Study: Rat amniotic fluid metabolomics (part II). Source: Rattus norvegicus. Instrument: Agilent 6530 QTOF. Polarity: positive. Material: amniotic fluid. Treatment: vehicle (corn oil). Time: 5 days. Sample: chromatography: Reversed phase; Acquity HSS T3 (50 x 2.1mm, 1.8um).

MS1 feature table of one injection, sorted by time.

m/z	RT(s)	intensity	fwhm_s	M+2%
433.278	949	2.6e3	22	-
170.988	949	2.1e3	17	-
136.040	949	2.1e3	20	-
186.991	950	3.0e3	3	-
132.003	951	4.7e3	682	-
282.140	951	3.1e3	5	-
141.573	951	2.9e3	5	-
162.086	951	2.7e3	4	-
142.067	951	2.0e3	5	-
245.115	954	9.9e3	5	-
223.132	954	5.5e3	4	-
214.919	955	2.2e3	35	-
277.147	956	2.2e3	6	-
168.016	958	2.2e3	154	-
247.130	958	5.5e3	5	-
143.032	958	2.7e3	76	-
225.144	958	2.4e3	21	-
144.984	959	2.9e3	59	-
129.026	961	2.7e3	29	-
140.989	962	3.1e3	3	-
265.176	964	2.0e3	6	-
170.990	966	1.9e3	13	-
140.988	969	3.0e3	9	-
268.188	969	8.8e3	7	-
140.583	969	3.7e3	6	-
193.158	969	3.6e3	8	-
477.362	970	4.4e3	8	8
211.168	970	4.3e3	6	-
186.987	970	3.8e3	16	-
154.089	970	3.2e3	6	-
298.184	970	2.7e3	7	-
175.148	970	2.5e3	7	-
269.187	970	1.9e3	6	-
133.575	970	4.9e3	7	-
266.153	971	3.2e3	10	-
183.078	972	2.8e3	7	-
129.028	974	2.6e3	5	-
139.968	975	2.9e3	164	-
129.024	976	2.6e3	5	-
214.918	979	2.5e3	24	-
